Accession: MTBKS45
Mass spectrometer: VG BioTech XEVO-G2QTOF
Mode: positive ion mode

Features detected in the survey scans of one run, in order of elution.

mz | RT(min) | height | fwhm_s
340.612 | 1.83 | 2.9e2 | 2
341.110 | 1.83 | 3.1e2 | 1
441.152 | 1.83 | 2.8e2 | 2
175.117 | 1.84 | 5.4e2 | 2
328.125 | 1.84 | 3.5e2 | 1
395.111 | 1.84 | 2.7e2 | 2
424.076 | 1.84 | 4.5e2 | 1
247.129 | 1.84 | 2.8e2 | 1
215.111 | 1.84 | 4.0e2 | 2
175.121 | 1.85 | 5.1e2 | 1
229.158 | 1.85 | 3.2e2 | 1
424.060 | 1.85 | 3.2e2 | 2
261.038 | 1.85 | 3.3e2 | 1
127.038 | 1.86 | 4.8e2 | 1
257.001 | 1.86 | 3.2e2 | 2
138.091 | 1.86 | 4.9e2 | 2
221.092 | 1.86 | 3.1e2 | 2
307.081 | 1.86 | 4.1e2 | 1
210.063 | 1.87 | 5.9e2 | 0
268.103 | 1.87 | 2.7e2 | 1
201.041 | 1.87 | 3.3e2 | 1
279.090 | 1.87 | 2.8e2 | 1
307.088 | 1.88 | 2.9e2 | 1
210.061 | 1.88 | 5.5e2 | 1
372.118 | 1.88 | 4.7e2 | 2
372.113 | 1.90 | 6.4e2 | 1
160.080 | 1.91 | 2.8e2 | 1
241.159 | 1.92 | 4.4e2 | 3
130.966 | 1.92 | 3.2e2 | 2
410.068 | 1.93 | 2.7e2 | 1
186.957 | 1.93 | 4.9e2 | 3
130.964 | 1.93 | 2.7e2 | 0
152.058 | 1.94 | 3.3e2 | 2
137.064 | 1.94 | 5.2e2 | 1
141.959 | 1.95 | 4.9e2 | 3
160.078 | 1.95 | 4.3e2 | 1
279.095 | 1.95 | 3.0e2 | 1
147.046 | 1.95 | 3.5e2 | 1
158.004 | 1.95 | 3.0e2 | 1
299.116 | 1.96 | 3.3e2 | 1
372.108 | 1.96 | 4.1e2 | 1
130.967 | 1.96 | 2.7e2 | 1
467.222 | 1.97 | 3.0e2 | 1
158.003 | 1.98 | 3.5e2 | 1
186.957 | 1.98 | 5.1e2 | 5
361.136 | 2.00 | 3.2e2 | 1
375.119 | 2.01 | 3.0e2 | 1
130.965 | 2.01 | 4.6e2 | 1
158.003 | 2.02 | 2.8e2 | 3
182.986 | 2.02 | 2.8e2 | 1
361.139 | 2.02 | 3.2e2 | 3
229.155 | 2.02 | 5.8e2 | 2
130.967 | 2.03 | 4.2e2 | 5
186.955 | 2.04 | 3.7e2 | 3
195.068 | 2.04 | 5.1e2 | 2
314.177 | 2.04 | 3.4e2 | 3
149.064 | 2.04 | 2.8e2 | 1
314.185 | 2.05 | 4.1e2 | 4
111.021 | 2.05 | 3.1e2 | 1
229.159 | 2.05 | 2.7e2 | 2
307.049 | 2.08 | 5.0e2 | 3
127.038 | 2.08 | 4.3e2 | 2
203.081 | 2.08 | 4.1e2 | 3
163.061 | 2.08 | 4.6e2 | 1
306.040 | 2.08 | 5.7e2 | 3
145.047 | 2.08 | 4.6e2 | 2
286.093 | 2.08 | 3.4e2 | 2
221.093 | 2.08 | 4.7e2 | 2
141.955 | 2.08 | 3.1e2 | 1
275.109 | 2.08 | 3.0e2 | 2
145.050 | 2.09 | 4.9e2 | 3
307.110 | 2.10 | 4.7e2 | 1
291.087 | 2.10 | 4.5e2 | 1
144.048 | 2.10 | 3.1e2 | 1
303.087 | 2.11 | 3.0e2 | 2
178.128 | 2.12 | 3.8e2 | 2
146.059 | 2.12 | 5.5e2 | 2
307.102 | 2.12 | 4.2e2 | 1
175.119 | 2.12 | 3.8e2 | 2
325.141 | 2.12 | 2.7e2 | 1
178.123 | 2.12 | 2.7e2 | 1
538.126 | 2.13 | 5.4e2 | 1
146.063 | 2.13 | 5.6e2 | 1
186.958 | 2.15 | 5.3e2 | 5
111.017 | 2.16 | 2.9e2 | 1
130.967 | 2.16 | 4.5e2 | 3
110.021 | 2.17 | 3.1e2 | 1
141.958 | 2.17 | 5.6e2 | 7
182.987 | 2.17 | 3.2e2 | 2
538.123 | 2.17 | 3.3e2 | 1
271.075 | 2.18 | 3.9e2 | 2
324.097 | 2.18 | 2.8e2 | 2
175.119 | 2.20 | 3.5e2 | 1
111.020 | 2.20 | 3.6e2 | 1
182.984 | 2.20 | 2.7e2 | 2
271.079 | 2.20 | 2.7e2 | 1
211.080 | 2.21 | 3.9e2 | 1
279.095 | 2.22 | 2.8e2 | 2
227.075 | 2.22 | 3.4e2 | 2
175.118 | 2.22 | 2.8e2 | 1
302.124 | 2.23 | 4.3e2 | 2
224.078 | 2.23 | 2.9e2 | 1
147.066 | 2.24 | 3.0e2 | 1
110.020 | 2.25 | 3.2e2 | 1
129.037 | 2.25 | 4.6e2 | 2
158.004 | 2.26 | 3.2e2 | 1
111.020 | 2.27 | 3.3e2 | 1
226.075 | 2.27 | 3.4e2 | 1
141.959 | 2.27 | 4.9e2 | 1
247.130 | 2.27 | 3.0e2 | 1
199.988 | 2.28 | 3.0e2 | 0
226.068 | 2.28 | 2.9e2 | 2
291.086 | 2.29 | 6.1e2 | 3
111.019 | 2.29 | 2.8e2 | 3
111.023 | 2.29 | 3.1e2 | 1
110.020 | 2.30 | 3.3e2 | 1
306.045 | 2.30 | 3.7e2 | 2
275.108 | 2.31 | 2.8e2 | 2
110.020 | 2.31 | 3.7e2 | 2
291.082 | 2.31 | 3.2e2 | 1
110.016 | 2.31 | 2.9e2 | 1
127.038 | 2.31 | 2.8e2 | 2
236.135 | 2.32 | 3.9e2 | 1
127.041 | 2.32 | 2.6e2 | 1
365.192 | 2.32 | 2.8e2 | 1
103.053 | 2.35 | 3.9e2 | 1
320.136 | 2.35 | 4.3e2 | 1
112.077 | 2.35 | 2.7e2 | 1
141.960 | 2.36 | 3.9e2 | 2
384.114 | 2.38 | 6.5e2 | 1
128.951 | 2.38 | 2.7e2 | 2
141.958 | 2.39 | 4.8e2 | 1
241.052 | 2.39 | 5.4e2 | 1
110.020 | 2.39 | 3.3e2 | 3
112.019 | 2.39 | 2.9e2 | 0
111.020 | 2.40 | 3.8e2 | 1
486.225 | 2.40 | 2.7e2 | 1
385.110 | 2.41 | 2.7e2 | 1
159.085 | 2.41 | 3.7e2 | 1
140.071 | 2.41 | 3.7e2 | 5
373.044 | 2.41 | 3.3e2 | 1
130.967 | 2.42 | 3.3e2 | 2
162.057 | 2.42 | 4.6e2 | 2
182.988 | 2.42 | 2.8e2 | 2
320.132 | 2.43 | 4.9e2 | 3
161.061 | 2.43 | 4.0e2 | 1
485.220 | 2.43 | 3.2e2 | 1
384.117 | 2.44 | 3.1e2 | 1
178.090 | 2.44 | 4.3e2 | 2
342.118 | 2.44 | 3.3e2 | 1
186.960 | 2.44 | 3.5e2 | 1
233.082 | 2.44 | 3.1e2 | 2
162.055 | 2.45 | 2.8e2 | 1
111.020 | 2.45 | 3.7e2 | 1
317.083 | 2.45 | 3.0e2 | 1
109.028 | 2.45 | 3.7e2 | 2
433.132 | 2.45 | 3.3e2 | 1
277.090 | 2.45 | 3.3e2 | 1
389.041 | 2.46 | 3.0e2 | 2
145.051 | 2.46 | 3.2e2 | 2
346.099 | 2.47 | 2.6e2 | 1
110.021 | 2.47 | 3.7e2 | 1
128.951 | 2.47 | 3.2e2 | 1
202.107 | 2.47 | 4.0e2 | 2
110.019 | 2.47 | 3.7e2 | 0
221.122 | 2.48 | 4.4e2 | 2
206.047 | 2.51 | 4.9e2 | 2
128.951 | 2.51 | 3.2e2 | 1
358.095 | 2.51 | 2.7e2 | 0
310.162 | 2.52 | 5.2e2 | 1
310.666 | 2.52 | 2.6e2 | 1
310.172 | 2.53 | 5.2e2 | 1
110.020 | 2.53 | 4.1e2 | 6
355.115 | 2.54 | 4.6e2 | 1
310.667 | 2.54 | 3.5e2 | 1
159.968 | 2.55 | 3.0e2 | 1
175.120 | 2.55 | 2.7e2 | 1
319.130 | 2.55 | 5.0e2 | 3
355.108 | 2.56 | 3.5e2 | 1
125.023 | 2.57 | 3.5e2 | 2
279.091 | 2.57 | 2.7e2 | 1
207.064 | 2.57 | 3.6e2 | 1
112.076 | 2.57 | 2.7e2 | 3
111.020 | 2.58 | 4.1e2 | 5
267.145 | 2.58 | 2.6e2 | 1
207.066 | 2.58 | 5.4e2 | 2
199.060 | 2.58 | 3.6e2 | 2
158.004 | 2.59 | 4.2e2 | 5
155.071 | 2.59 | 3.3e2 | 0
125.023 | 2.59 | 3.1e2 | 1
305.100 | 2.59 | 3.0e2 | 2
268.067 | 2.59 | 2.9e2 | 1
534.022 | 2.60 | 3.0e2 | 1
154.989 | 2.60 | 2.8e2 | 1
268.068 | 2.61 | 2.7e2 | 1
111.020 | 2.61 | 3.5e2 | 1
130.065 | 2.64 | 2.8e2 | 2
110.020 | 2.64 | 4.9e2 | 1
158.003 | 2.64 | 4.0e2 | 3
128.950 | 2.65 | 2.9e2 | 1
